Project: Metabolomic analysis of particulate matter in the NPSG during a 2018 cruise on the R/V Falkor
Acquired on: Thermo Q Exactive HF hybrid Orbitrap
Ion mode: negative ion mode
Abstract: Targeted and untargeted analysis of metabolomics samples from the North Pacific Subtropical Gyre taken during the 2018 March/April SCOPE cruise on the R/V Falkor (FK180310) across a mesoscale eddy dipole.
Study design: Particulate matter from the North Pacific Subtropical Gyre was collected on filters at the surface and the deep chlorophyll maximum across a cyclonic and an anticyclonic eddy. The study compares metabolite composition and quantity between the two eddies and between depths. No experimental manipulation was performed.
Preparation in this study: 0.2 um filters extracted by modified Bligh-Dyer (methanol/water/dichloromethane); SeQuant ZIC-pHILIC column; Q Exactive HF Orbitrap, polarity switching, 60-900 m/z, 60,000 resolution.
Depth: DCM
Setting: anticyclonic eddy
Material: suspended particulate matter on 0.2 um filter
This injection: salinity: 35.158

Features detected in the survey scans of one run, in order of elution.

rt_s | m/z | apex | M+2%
530 | 257.140 | 3.4e4 | -
530 | 626.130 | 3.3e4 | -
531 | 87.971 | 2.3e5 | -
531 | 194.803 | 4.5e4 | -
531 | 271.119 | 3.6e4 | -
531 | 156.056 | 3.3e4 | -
531 | 113.023 | 3.2e4 | -
532 | 146.035 | 5.3e4 | -
532 | 171.138 | 2.8e4 | -
533 | 138.920 | 3.3e4 | -
534 | 235.082 | 3.8e4 | -
535 | 113.923 | 3.3e5 | -
536 | 108.901 | 3.6e4 | -
537 | 227.351 | 5.4e4 | -
537 | 257.925 | 4.7e4 | -
537 | 235.118 | 2.8e4 | -
537 | 626.131 | 2.8e4 | -
537 | 111.044 | 2.7e4 | -
538 | 164.839 | 6.3e4 | -
538 | 72.992 | 3.8e4 | -
538 | 164.046 | 3.7e4 | -
538 | 140.045 | 3.5e4 | -
538 | 127.896 | 3.3e4 | -
539 | 331.920 | 4.4e4 | -
539 | 171.102 | 3.9e4 | -
540 | 167.020 | 1.1e5 | -
540 | 108.019 | 5.9e4 | -
540 | 121.040 | 5.5e4 | -
540 | 80.024 | 4.7e4 | -
540 | 257.103 | 3.9e4 | -
540 | 221.067 | 2.9e4 | -
542 | 154.017 | 1.3e5 | -
542 | 74.961 | 2.9e4 | -
543 | 782.008 | 4.4e4 | -
543 | 129.091 | 3.2e4 | -
544 | 61.017 | 5.3e4 | -
544 | 384.483 | 5.3e4 | -
544 | 411.984 | 5.2e4 | -
544 | 130.809 | 4.1e4 | -
544 | 60.008 | 1.8e5 | -
544 | 60.983 | 1.1e5 | -
544 | 167.012 | 4.1e4 | -
544 | 225.089 | 3.1e4 | -
545 | 125.899 | 8.9e4 | -
545 | 676.999 | 4.6e4 | -
545 | 215.010 | 3.3e4 | -
546 | 694.668 | 8.2e4 | -
546 | 127.942 | 6.7e4 | -
546 | 146.071 | 4.1e4 | -
546 | 568.997 | 3.9e4 | -
546 | 133.040 | 3.1e4 | -
546 | 130.504 | 3.1e4 | -
547 | 123.901 | 1.9e5 | -
547 | 330.481 | 1.3e5 | -
547 | 354.986 | 1.1e5 | -
547 | 353.988 | 4.7e4 | -
547 | 381.488 | 4.3e4 | -
547 | 599.493 | 4.1e4 | -
547 | 519.987 | 3.6e4 | -
548 | 89.969 | 5.0e5 | -
548 | 117.018 | 1.4e5 | -
548 | 108.919 | 1.3e5 | -
548 | 462.990 | 1.1e5 | -
548 | 542.494 | 3.5e4 | -
548 | 146.966 | 3.5e4 | -
549 | 195.976 | 6.5e5 | -
549 | 193.979 | 5.0e5 | -
549 | 125.945 | 1.9e5 | -
549 | 301.983 | 1.7e5 | -
549 | 250.977 | 1.2e5 | -
549 | 694.002 | 1.0e5 | -
549 | 837.008 | 9.8e4 | -
549 | 623.997 | 9.3e4 | 50
549 | 199.970 | 8.5e4 | -
549 | 245.043 | 6.4e4 | -
549 | 676.336 | 6.0e4 | -
549 | 621.999 | 5.7e4 | -
549 | 491.489 | 5.5e4 | -
549 | 436.488 | 5.4e4 | -
549 | 835.012 | 5.2e4 | -
549 | 678.997 | 4.4e4 | -
549 | 661.329 | 4.4e4 | -
549 | 178.949 | 4.3e4 | -
549 | 801.342 | 4.2e4 | -
549 | 660.664 | 3.6e4 | -
549 | 119.024 | 3.5e4 | -
549 | 516.658 | 3.4e4 | -
550 | 123.948 | 2.0e5 | -
550 | 329.483 | 1.6e5 | -
550 | 838.007 | 1.5e5 | 56
550 | 328.484 | 1.5e5 | -
550 | 303.980 | 1.3e5 | -
550 | 464.987 | 1.3e5 | 29
550 | 356.983 | 1.2e5 | -
550 | 836.010 | 1.1e5 | -
550 | 355.985 | 9.9e4 | -
550 | 460.993 | 8.3e4 | -
550 | 498.991 | 7.9e4 | -
550 | 327.486 | 7.1e4 | -
550 | 783.007 | 6.9e4 | -
550 | 135.029 | 6.2e4 | -
550 | 461.991 | 6.1e4 | -
550 | 498.326 | 5.5e4 | -
550 | 513.995 | 4.1e4 | -
550 | 437.487 | 3.4e4 | -
550 | 434.491 | 3.3e4 | -
550 | 236.114 | 3.1e4 | -
551 | 74.939 | 5.2e5 | -
551 | 144.969 | 2.9e5 | -
551 | 96.921 | 2.1e5 | -
551 | 106.922 | 1.3e5 | -
551 | 91.966 | 9.7e4 | -
551 | 246.982 | 9.6e4 | -
551 | 695.999 | 9.2e4 | -
551 | 515.993 | 8.7e4 | -
551 | 463.988 | 7.7e4 | -
551 | 407.990 | 7.5e4 | -
551 | 597.495 | 6.6e4 | -
551 | 693.337 | 6.4e4 | -
551 | 408.988 | 6.1e4 | -
551 | 784.005 | 6.0e4 | -
551 | 357.982 | 6.0e4 | -
551 | 488.493 | 5.9e4 | -
551 | 382.487 | 5.5e4 | -
551 | 834.013 | 5.5e4 | -
551 | 659.998 | 5.4e4 | -
551 | 595.498 | 4.7e4 | -
551 | 497.660 | 4.6e4 | -
551 | 176.952 | 4.4e4 | -
551 | 500.322 | 4.3e4 | -
551 | 594.500 | 3.9e4 | -
551 | 786.002 | 3.7e4 | -
551 | 152.046 | 3.6e4 | -
551 | 172.028 | 3.4e4 | -
551 | 123.055 | 3.2e4 | -
551 | 162.842 | 2.9e4 | -
551 | 697.997 | 2.9e4 | -
551 | 550.662 | 2.7e4 | -
552 | 197.973 | 3.5e5 | -
552 | 837.341 | 1.3e5 | -
552 | 409.987 | 1.1e5 | -
552 | 696.666 | 8.3e4 | -
552 | 838.672 | 7.9e4 | -
552 | 489.492 | 7.1e4 | -
552 | 517.990 | 6.8e4 | -
552 | 299.986 | 6.7e4 | -
552 | 490.490 | 6.5e4 | -
552 | 697.331 | 6.1e4 | -
552 | 596.497 | 5.7e4 | -
552 | 570.994 | 5.7e4 | -
552 | 692.671 | 5.4e4 | -
552 | 435.490 | 4.9e4 | -
552 | 252.974 | 4.6e4 | -
552 | 640.999 | 4.6e4 | -
552 | 834.679 | 3.4e4 | -
553 | 695.333 | 9.0e4 | -
553 | 598.494 | 6.0e4 | -
553 | 358.981 | 5.6e4 | -
553 | 516.991 | 4.8e4 | -
553 | 658.668 | 3.6e4 | -
553 | 802.672 | 3.5e4 | -
553 | 82.040 | 3.4e4 | -
553 | 86.024 | 3.2e4 | -
553 | 492.486 | 2.9e4 | -
553 | 544.491 | 2.8e4 | -
554 | 331.480 | 8.6e4 | -
554 | 785.004 | 7.3e4 | -
554 | 622.998 | 6.9e4 | -
554 | 112.998 | 5.7e4 | -
554 | 305.977 | 5.7e4 | -
554 | 286.107 | 4.0e4 | -
554 | 543.494 | 3.9e4 | -
554 | 302.981 | 3.7e4 | -
554 | 203.056 | 2.8e4 | -
555 | 836.675 | 8.3e4 | -
555 | 112.984 | 6.3e4 | -
555 | 410.985 | 4.9e4 | -
555 | 800.674 | 3.7e4 | -
555 | 96.008 | 3.4e4 | -
556 | 569.995 | 3.6e4 | -
556 | 487.495 | 2.8e4 | -
556 | 247.119 | 2.7e4 | -
556 | 839.339 | 6.9e4 | -
556 | 783.672 | 3.9e4 | -
556 | 200.951 | 3.2e4 | -
556 | 132.953 | 2.9e4 | -
557 | 677.001 | 4.8e4 | -
557 | 658.002 | 3.9e4 | -
557 | 329.923 | 3.0e4 | -
557 | 82.953 | 2.9e4 | -
558 | 60.869 | 5.3e4 | -
558 | 128.515 | 4.6e4 | -
558 | 331.919 | 3.2e4 | -
558 | 132.857 | 3.0e4 | -
559 | 150.860 | 3.2e4 | -
559 | 135.920 | 3.1e4 | -
559 | 257.925 | 2.9e4 | -
560 | 730.004 | 5.6e4 | -
560 | 174.077 | 5.0e4 | -
561 | 88.003 | 6.3e4 | -
561 | 143.107 | 3.3e4 | -
561 | 229.072 | 3.3e4 | -
561 | 108.901 | 2.8e4 | -
562 | 215.033 | 5.4e4 | -
562 | 307.140 | 3.3e4 | -
563 | 128.864 | 5.1e4 | -
564 | 148.863 | 2.6e5 | -
564 | 128.516 | 5.7e4 | -
564 | 131.274 | 5.5e4 | -
564 | 130.504 | 5.4e4 | -
564 | 247.082 | 3.6e4 | -
566 | 263.018 | 5.0e4 | -
567 | 97.972 | 1.0e5 | -
567 | 63.991 | 9.3e4 | -
567 | 130.916 | 5.9e4 | -
567 | 626.157 | 4.0e4 | -
567 | 132.914 | 3.3e4 | -
568 | 61.001 | 1.8e5 | -
568 | 137.944 | 3.7e4 | -
568 | 126.903 | 4.1e5 | -
568 | 159.905 | 2.1e5 | -
568 | 172.910 | 1.8e5 | -
568 | 187.883 | 1.2e5 | -
568 | 98.973 | 7.7e4 | -
568 | 170.881 | 6.1e4 | -
568 | 212.906 | 5.9e4 | -
568 | 214.903 | 5.2e4 | -
568 | 203.056 | 3.6e4 | -
569 | 192.874 | 8.8e4 | -
569 | 284.768 | 7.2e4 | -
569 | 232.925 | 6.0e4 | -
570 | 188.879 | 6.4e5 | 51
570 | 186.882 | 5.1e5 | -
570 | 204.848 | 4.1e5 | -
570 | 214.859 | 3.4e5 | 39
570 | 320.732 | 3.2e5 | -
570 | 124.006 | 3.2e5 | -
570 | 322.729 | 2.9e5 | -
570 | 212.862 | 2.7e5 | -
570 | 318.735 | 2.6e5 | -
570 | 169.917 | 1.9e5 | -
570 | 210.840 | 1.6e5 | -
570 | 205.849 | 1.2e5 | -
570 | 314.906 | 1.2e5 | -
570 | 282.771 | 1.1e5 | -
570 | 171.914 | 1.1e5 | -
570 | 316.738 | 1.1e5 | -
570 | 186.890 | 6.5e4 | -
571 | 168.916 | 6.1e5 | -
571 | 170.913 | 4.7e5 | -
571 | 108.936 | 2.1e5 | -
571 | 226.907 | 9.7e4 | -
571 | 110.933 | 7.4e4 | -
571 | 61.010 | 6.6e4 | -
572 | 132.056 | 3.2e5 | -
572 | 110.035 | 1.1e5 | -
572 | 184.894 | 1.1e5 | -
572 | 228.904 | 1.0e5 | -
572 | 162.842 | 9.5e4 | -
572 | 95.024 | 9.4e4 | -
572 | 147.067 | 8.8e4 | -
572 | 164.839 | 8.4e4 | -
572 | 136.891 | 8.0e4 | -
572 | 120.954 | 6.8e4 | -
572 | 144.056 | 6.3e4 | -
572 | 244.873 | 5.5e4 | -
573 | 134.864 | 6.4e5 | -
573 | 152.947 | 3.6e5 | -
573 | 154.944 | 9.5e4 | -
574 | 150.950 | 6.7e5 | -
574 | 136.862 | 2.8e5 | -
574 | 60.869 | 2.1e5 | -
574 | 134.894 | 1.8e5 | -
574 | 208.941 | 1.8e5 | -
574 | 74.961 | 1.5e5 | -
574 | 210.938 | 1.4e5 | -
574 | 172.830 | 1.2e5 | -
574 | 197.808 | 1.1e5 | -
574 | 184.007 | 7.1e4 | -
574 | 195.810 | 7.0e4 | -
575 | 109.040 | 3.9e5 | -
575 | 169.833 | 2.6e5 | -
575 | 167.836 | 1.8e5 | -
575 | 151.950 | 1.7e5 | -
575 | 166.927 | 1.1e5 | -
575 | 171.831 | 1.1e5 | -
575 | 153.948 | 9.7e4 | -
575 | 201.113 | 7.8e4 | -
576 | 170.833 | 1.7e5 | -
576 | 173.081 | 1.6e5 | -
576 | 263.114 | 1.2e5 | -
576 | 261.098 | 9.2e4 | -
577 | 61.002 | 3.0e5 | -
577 | 61.027 | 1.5e5 | -
578 | 61.017 | 5.7e5 | -
578 | 84.008 | 1.2e5 | -
578 | 193.973 | 1.2e5 | -
578 | 249.098 | 1.0e5 | -
578 | 137.940 | 5.6e4 | -
578 | 60.967 | 6.7e5 | -
578 | 82.953 | 1.1e5 | -
578 | 168.836 | 1.0e5 | -
578 | 235.082 | 7.9e4 | -
578 | 117.003 | 6.8e4 | -
578 | 88.039 | 6.7e4 | -
578 | 125.060 | 5.1e4 | -
579 | 60.870 | 4.8e5 | -
579 | 201.077 | 1.8e5 | -
579 | 68.013 | 1.8e5 | -
579 | 227.351 | 1.2e5 | -
579 | 114.019 | 9.1e4 | -
579 | 157.015 | 8.5e4 | -
580 | 92.024 | 2.9e5 | -
580 | 155.058 | 2.2e5 | -
580 | 60.974 | 1.9e5 | -
580 | 137.035 | 1.2e5 | -
580 | 96.911 | 1.1e5 | -
580 | 83.049 | 9.6e4 | -
580 | 146.072 | 9.5e4 | -
581 | 80.011 | 8.9e4 | -
581 | 127.896 | 8.2e4 | -
582 | 348.870 | 2.7e5 | -
582 | 61.027 | 2.2e5 | -
583 | 233.103 | 1.7e5 | -
583 | 129.091 | 1.4e5 | -
583 | 89.023 | 1.2e5 | -
583 | 152.970 | 7.6e4 | -
584 | 60.983 | 3.8e5 | -
584 | 128.032 | 3.4e5 | -
584 | 307.140 | 9.7e4 | -
584 | 103.039 | 9.3e4 | -
584 | 157.000 | 7.3e4 | -
585 | 259.119 | 2.1e5 | -
585 | 95.024 | 1.3e5 | -
585 | 198.078 | 1.0e5 | -
587 | 150.066 | 1.7e5 | -
587 | 107.024 | 1.0e5 | -
587 | 162.067 | 1.0e5 | -
587 | 93.008 | 9.3e4 | -
587 | 94.913 | 7.7e4 | -
588 | 71.013 | 1.7e5 | -
588 | 135.944 | 1.5e5 | -
588 | 217.108 | 1.0e5 | -
588 | 115.003 | 5.0e5 | -
588 | 123.901 | 4.9e5 | -
588 | 61.037 | 1.7e5 | -
589 | 247.082 | 9.9e4 | -
590 | 155.999 | 3.3e5 | -
590 | 105.959 | 2.1e5 | -
590 | 60.975 | 1.4e5 | -
590 | 273.098 | 1.0e5 | -
590 | 201.113 | 9.2e4 | -
591 | 346.872 | 4.0e5 | -
591 | 61.027 | 2.6e5 | -
591 | 177.040 | 1.2e5 | -
591 | 333.156 | 9.4e4 | -
591 | 180.030 | 7.4e4 | -
592 | 231.087 | 1.9e5 | -
592 | 256.947 | 1.1e5 | -
592 | 249.098 | 6.7e4 | -
594 | 61.001 | 5.1e5 | -
594 | 227.351 | 1.6e5 | -
594 | 101.034 | 9.9e4 | -
594 | 146.024 | 7.8e4 | -
594 | 143.034 | 5.1e4 | -
595 | 61.009 | 1.5e5 | -
596 | 273.135 | 1.4e5 | -
596 | 243.124 | 1.4e5 | -
597 | 145.061 | 3.4e5 | -
597 | 203.056 | 8.9e4 | -
598 | 143.070 | 2.8e5 | -
598 | 122.035 | 2.6e5 | -
598 | 147.067 | 1.5e5 | -
598 | 124.051 | 1.3e5 | -
598 | 219.087 | 2.4e5 | -
598 | 127.039 | 2.2e5 | -
599 | 60.870 | 5.3e5 | -
599 | 389.127 | 1.8e5 | -
599 | 217.072 | 1.2e5 | -
599 | 80.011 | 1.1e5 | -
600 | 117.018 | 4.3e5 | -
600 | 283.264 | 3.6e5 | -
600 | 375.119 | 2.6e5 | -
600 | 61.009 | 1.7e5 | -
600 | 268.076 | 8.5e4 | -
601 | 129.018 | 5.3e5 | -
601 | 115.075 | 4.5e5 | -
601 | 363.079 | 2.9e5 | -
601 | 157.123 | 2.8e5 | -
601 | 96.976 | 2.3e5 | -
601 | 245.103 | 9.5e4 | -
601 | 171.102 | 9.0e4 | -
602 | 60.870 | 5.5e5 | -
602 | 352.146 | 2.9e5 | -
602 | 377.086 | 2.2e5 | -
602 | 114.019 | 1.1e5 | -
602 | 152.035 | 8.1e4 | -
603 | 65.013 | 5.9e5 | -
603 | 134.035 | 4.7e5 | -
603 | 92.024 | 4.3e5 | -
